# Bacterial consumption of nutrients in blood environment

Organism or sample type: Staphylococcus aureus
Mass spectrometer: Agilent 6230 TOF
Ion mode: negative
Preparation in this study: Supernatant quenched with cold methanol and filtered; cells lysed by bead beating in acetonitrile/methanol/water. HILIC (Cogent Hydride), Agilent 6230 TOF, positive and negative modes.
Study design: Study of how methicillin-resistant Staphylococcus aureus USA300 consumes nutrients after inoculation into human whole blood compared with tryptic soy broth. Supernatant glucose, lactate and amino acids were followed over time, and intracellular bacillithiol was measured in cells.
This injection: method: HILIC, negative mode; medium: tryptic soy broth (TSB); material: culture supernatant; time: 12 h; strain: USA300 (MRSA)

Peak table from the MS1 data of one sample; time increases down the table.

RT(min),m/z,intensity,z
8.33,438.802,6.9e3,-
8.35,187.107,1.2e4,1
8.35,216.097,1.0e4,-
8.36,582.529,5.3e3,-
8.40,454.777,5.2e3,-
8.43,240.087,5.7e3,-
8.45,120.927,1.0e4,-
8.45,270.879,6.0e3,-
8.46,118.930,2.2e4,-
8.48,412.219,2.1e4,1
8.48,496.183,5.3e3,-
8.53,522.763,6.4e3,-
8.53,90.130,6.0e3,-
8.55,1037.998,5.5e3,-
8.58,173.092,1.4e4,-
8.58,420.149,5.5e3,-
8.60,621.200,6.2e3,-
8.63,65.999,1.1e4,-
8.68,258.049,7.2e3,-
8.68,210.066,6.1e3,-
8.68,551.319,5.9e3,-
8.68,568.308,5.7e3,-
8.70,1141.762,8.2e3,1
8.70,220.073,5.3e3,-
8.71,367.140,1.3e4,-
8.73,649.512,2.9e4,1
8.73,252.145,2.4e4,-
8.73,341.182,1.1e4,-
8.73,428.215,7.7e3,-
8.73,685.354,7.5e3,1
8.76,672.335,2.3e4,-
8.76,756.296,2.1e4,1
8.76,668.344,8.4e3,1
8.78,389.040,1.2e4,1
8.81,1021.629,7.6e3,-
8.83,120.038,1.1e4,-
8.83,740.323,1.0e4,1
8.83,673.338,9.5e3,-
8.85,489.204,8.2e3,-
8.85,265.094,6.2e3,-
8.86,228.097,2.2e4,1
8.86,266.933,7.7e3,-
8.88,232.092,1.7e4,-
8.88,526.156,1.2e4,-
8.88,587.129,6.4e3,1
8.90,510.182,8.5e3,-
8.93,326.077,7.9e3,-
8.93,296.090,6.7e3,-
8.93,181.976,6.0e3,-
8.95,488.199,2.5e4,-
8.95,331.002,1.5e4,1
8.95,182.988,5.8e3,-
8.96,394.064,5.7e3,-
8.98,333.009,1.1e4,-
8.98,86.987,6.0e3,-
9.00,224.076,3.1e4,-
9.01,298.009,8.2e3,-
9.01,136.985,7.7e3,-
9.01,608.340,7.5e3,1
9.01,208.083,6.3e3,-
9.01,365.998,6.2e3,-
9.01,1038.005,5.6e3,-
9.03,805.354,1.4e4,1
9.03,519.241,1.1e4,1
9.03,282.036,1.1e4,-
9.03,251.099,7.0e3,-
9.03,765.306,6.7e3,1
9.03,111.870,6.0e3,-
9.03,448.161,6.0e3,-
9.03,284.131,5.8e3,-
9.06,310.102,1.5e4,-
9.06,186.917,8.3e3,-
9.06,360.186,5.9e3,-
9.08,775.344,1.6e4,1
9.08,791.339,1.3e4,1
9.08,300.077,5.5e3,-
9.10,574.307,5.6e3,-
9.11,475.221,1.1e4,1
9.11,276.069,1.0e4,-
9.11,278.090,9.3e3,-
9.11,207.087,8.1e3,-
9.11,378.093,7.3e3,-
9.11,812.304,6.8e3,1
9.13,374.131,2.3e4,-
9.13,963.550,1.5e4,1
9.13,796.331,1.1e4,1
9.13,251.097,7.2e3,-
9.15,355.196,9.3e3,-
9.15,571.160,7.5e3,-
9.15,202.082,7.4e3,-
9.15,154.036,6.2e3,-
9.15,753.416,5.8e3,1
9.16,406.193,1.6e4,-
9.16,135.028,8.3e3,-
9.16,251.100,8.3e3,-
9.16,571.164,7.8e3,-
9.16,138.859,5.2e3,-
9.18,549.181,2.1e4,1
9.18,573.297,1.4e4,-
9.18,129.969,1.3e4,-
9.18,513.267,7.6e3,-
9.18,589.310,6.8e3,1
9.18,391.172,6.0e3,-
9.18,196.025,5.7e3,-
9.20,474.183,1.3e4,-
9.20,783.353,8.1e3,1
9.20,127.014,6.0e3,-
9.20,315.987,5.3e3,-
9.21,398.153,3.5e4,1
9.21,89.024,3.1e4,-
9.21,232.025,2.8e4,-
9.21,300.013,2.7e4,1
9.21,532.251,1.8e4,1
9.21,200.016,1.2e4,-
9.21,278.030,1.0e4,-
9.21,337.124,7.0e3,-
9.21,472.194,6.8e3,-
9.21,260.027,5.9e3,-
9.21,221.996,5.6e3,-
9.21,567.242,5.6e3,-
9.21,445.197,5.6e3,-
9.23,253.093,1.8e4,-
9.23,417.191,1.0e4,-
9.23,372.138,8.1e3,-
9.23,343.124,6.0e3,-
9.23,627.239,5.7e3,-
9.23,202.012,5.3e3,-
9.25,224.999,6.3e3,-
9.25,221.998,5.9e3,-
9.25,601.240,5.8e3,-
9.26,435.199,3.7e4,1
9.26,396.164,2.3e4,1
9.26,611.262,1.1e4,-
9.26,462.185,7.9e3,-
9.28,323.129,6.4e3,-
9.30,480.131,4.3e4,1
9.30,288.122,2.8e4,-
9.30,574.261,9.4e3,-
9.30,744.334,8.6e3,1
9.30,604.245,5.8e3,-
9.30,410.130,5.6e3,-
9.31,388.146,4.0e4,1
9.31,544.212,2.9e4,-
9.31,295.054,1.4e4,-
9.31,529.261,9.2e3,-
9.31,216.046,7.9e3,-
9.33,402.116,2.9e4,-
9.33,290.119,9.8e3,1
9.33,307.102,7.2e3,-
9.33,90.133,6.6e3,-
9.33,469.098,5.2e3,-
9.35,415.192,7.2e3,-
9.35,333.028,7.1e3,-
9.35,326.096,6.6e3,-
9.35,1038.008,5.9e3,-
9.36,385.134,2.3e4,1
9.36,453.122,1.5e4,1
9.36,887.459,6.2e3,2
9.36,495.298,5.6e3,-
9.38,404.140,3.3e4,1
9.38,375.105,1.0e4,-
9.38,289.119,9.0e3,-
9.38,622.355,8.5e3,1
9.38,245.071,7.3e3,-
9.38,577.258,6.6e3,-
9.38,356.121,6.5e3,-
9.40,431.138,2.0e4,1
9.40,440.120,8.5e3,-
9.40,426.126,8.1e3,-
9.40,111.878,6.3e3,-
9.41,642.220,7.5e3,-
9.41,330.140,7.0e3,-
9.41,311.098,5.2e3,-
9.43,333.139,4.1e4,1
9.43,555.245,1.8e4,1
9.43,609.248,5.9e3,-
9.45,259.103,2.6e4,-
9.45,309.097,6.2e3,-
9.45,583.247,5.2e3,-
9.46,295.073,3.4e4,-
9.46,369.117,3.4e4,-
9.46,371.120,2.1e4,-
9.46,333.078,1.7e4,-
9.46,906.382,1.3e4,1
9.46,297.081,1.2e4,-
9.46,323.060,7.6e3,-
9.48,576.269,3.6e4,1
9.48,884.399,2.8e4,1
9.48,584.302,1.2e4,1
9.48,571.238,1.2e4,-
9.48,642.202,1.1e4,-
9.48,372.112,1.1e4,-
9.48,644.248,6.5e3,-
9.48,928.364,6.4e3,1
9.48,704.303,6.1e3,1
9.50,635.247,3.5e4,1
9.50,620.216,3.4e4,1
9.50,531.195,2.8e4,1
9.50,417.122,2.8e4,-
9.50,328.089,1.7e4,-
9.50,569.232,1.5e4,-
9.50,651.220,9.0e3,1
9.50,407.166,8.0e3,-
9.50,525.183,7.9e3,-
9.50,448.170,7.4e3,-
9.50,460.202,6.8e3,-
9.50,879.365,6.3e3,-
9.50,693.207,6.3e3,-
9.51,824.382,1.5e4,1
9.51,851.363,1.3e4,1
9.51,873.346,8.2e3,1
9.51,976.545,8.2e3,1
9.51,585.226,6.9e3,-
9.51,563.228,6.3e3,-
9.51,654.291,5.6e3,-
9.53,522.230,1.8e4,1
9.53,703.235,8.0e3,-
9.53,438.232,7.0e3,1
9.53,895.332,5.9e3,1
9.55,329.147,6.6e3,-
9.55,546.263,6.0e3,-
9.56,494.228,4.6e4,1
9.56,370.122,3.9e4,-
9.58,324.115,2.0e4,-
9.58,513.265,1.7e4,1
9.58,516.211,1.2e4,1
9.60,1158.093,2.0e4,-
9.60,490.240,2.0e4,1
9.60,314.088,1.2e4,-
9.60,392.106,1.1e4,-
9.61,387.112,1.7e4,-
9.61,377.085,1.2e4,-
9.61,455.100,7.6e3,-
9.61,598.245,5.5e3,-
9.63,581.218,1.3e4,1
9.63,433.118,1.0e4,-
9.63,579.206,9.1e3,1
9.63,382.115,6.4e3,-
9.65,335.066,7.2e3,-
9.65,445.069,5.3e3,-
9.66,468.178,5.4e3,-
9.68,810.435,2.4e4,1
9.68,116.927,1.3e4,-
9.68,235.074,1.1e4,-
9.68,639.181,1.0e4,-
9.68,707.166,6.2e3,-
9.70,571.197,3.9e4,1
9.70,787.314,2.0e4,1
9.70,629.155,9.2e3,1
9.70,809.296,8.4e3,1
9.70,831.277,7.6e3,1
9.70,513.155,5.8e3,-
9.70,587.172,5.7e3,-
9.71,475.193,2.0e4,-
9.71,253.093,1.7e4,-
9.71,420.172,1.2e4,1
9.71,335.062,1.0e4,-
9.71,491.179,9.0e3,-
9.71,325.086,6.1e3,-
9.71,513.148,5.7e3,-
9.73,445.186,3.1e4,1
9.73,322.078,2.9e4,-
9.73,297.099,1.9e4,-
9.73,495.284,6.5e3,-
9.73,447.001,6.0e3,-
9.75,600.297,8.0e3,1
9.75,509.041,5.8e3,-
9.76,207.087,1.1e4,-
9.76,234.104,9.4e3,-
9.76,343.160,8.7e3,-
9.76,461.197,5.7e3,-
9.76,499.175,5.3e3,-
9.78,289.114,5.5e3,-
9.80,305.078,4.3e4,1
9.80,333.029,2.0e4,1
9.80,881.472,1.5e4,1
9.80,1145.580,8.1e3,1
9.80,1099.576,5.5e3,1
9.81,90.129,7.2e3,-
9.81,311.024,5.6e3,-
9.83,1135.552,1.3e4,1
9.85,363.143,9.9e3,-
9.85,90.137,7.7e3,-
9.85,251.088,5.5e3,-
9.88,555.258,6.7e3,-
9.90,323.133,1.2e4,-
9.90,755.356,1.1e4,1
9.90,1021.634,7.0e3,-
9.90,668.304,6.3e3,1
9.93,614.226,6.2e3,-
9.95,548.195,2.7e4,1
9.95,570.178,1.1e4,-
9.95,372.110,5.8e3,-
9.96,283.102,8.5e3,-
9.98,273.075,4.1e4,1
9.98,329.145,1.5e4,-
9.98,452.250,1.5e4,-
9.98,474.206,8.0e3,-
9.98,385.133,7.4e3,-
10.00,365.128,1.1e4,-
10.00,482.190,8.2e3,-
10.01,300.093,1.1e4,-
10.01,90.139,7.5e3,-
10.01,476.197,5.9e3,-
10.01,550.181,5.5e3,-
10.03,335.065,1.0e4,-
10.05,138.860,6.0e3,-
10.06,321.128,5.7e3,-
10.08,389.117,3.2e4,-
10.08,249.963,2.4e4,1
10.08,129.975,1.3e4,-
10.08,513.226,5.8e3,-
10.10,112.039,4.2e4,-
10.10,311.100,3.2e4,1
10.10,146.923,8.3e3,-
10.10,1037.991,6.8e3,-
10.10,240.092,5.1e3,-
10.11,238.985,8.4e3,-
10.11,390.126,7.4e3,-
10.11,417.166,5.8e3,-
10.13,229.046,1.9e4,-
10.13,894.389,9.7e3,1
10.13,904.415,7.7e3,1
10.13,193.074,5.9e3,-
10.13,256.066,5.6e3,-
10.15,307.066,4.1e4,-
10.15,836.429,3.5e4,1
10.15,431.172,9.5e3,-
10.15,308.074,6.9e3,-
10.15,764.283,5.1e3,1
10.16,935.519,1.4e4,1
10.16,696.295,1.2e4,1
10.16,335.107,1.1e4,-
10.16,688.264,7.2e3,1
10.16,231.046,6.3e3,-
10.18,686.267,1.4e4,-
10.18,447.211,1.4e4,1
10.18,65.999,7.8e3,-
10.18,290.073,7.0e3,-
10.18,866.407,6.5e3,1
10.18,525.233,5.2e3,-
10.20,252.096,1.2e4,-
10.20,409.182,9.5e3,-
10.20,888.389,6.1e3,-
10.20,413.128,5.7e3,-
10.21,393.153,1.8e4,1
10.21,158.990,1.5e4,-
10.21,357.171,1.1e4,1
10.21,239.981,9.4e3,-
10.21,380.135,5.5e3,-
10.23,327.062,6.6e3,-
10.25,477.171,4.5e4,1
10.25,223.082,3.8e4,1
10.25,598.283,2.7e4,1
10.25,366.092,2.5e4,-
10.25,601.276,1.4e4,1
10.25,573.318,1.4e4,1
10.25,291.070,6.9e3,-
10.25,479.193,5.7e3,-
10.25,390.122,5.1e3,-
10.26,589.311,7.0e3,-
10.28,112.937,1.8e4,-
10.29,360.106,9.7e3,-
10.29,571.496,9.6e3,-
10.29,1165.807,8.4e3,1
10.29,495.301,7.8e3,-
10.29,864.397,6.3e3,-
10.31,209.972,6.6e3,-
10.31,124.954,5.6e3,-
10.33,142.927,1.1e4,-
10.33,137.967,7.7e3,-
10.33,684.256,7.6e3,1
10.33,111.868,6.8e3,-
10.33,694.281,5.8e3,1
10.34,145.923,2.4e4,-
10.34,463.183,1.4e4,1
10.34,379.138,1.2e4,-
10.34,381.137,7.1e3,-
10.36,115.920,1.5e4,-
10.36,1065.926,1.2e4,-
10.36,182.030,8.8e3,-
10.36,566.257,7.3e3,1
10.36,306.085,5.3e3,-
10.36,224.999,5.2e3,-
10.38,136.862,4.1e4,-
10.38,349.126,1.2e4,-
10.38,983.994,7.0e3,-
10.38,365.034,5.1e3,-
10.39,286.949,3.1e4,1
10.39,81.978,1.9e4,-
10.39,296.057,9.5e3,-
10.39,431.024,8.6e3,-
10.41,94.924,1.5e4,-
10.41,327.073,9.9e3,-
10.41,133.923,7.7e3,-
10.41,375.066,7.3e3,-
10.41,268.035,7.2e3,-
10.43,155.011,2.7e4,-
10.43,146.965,1.8e4,-
10.43,157.009,9.2e3,-
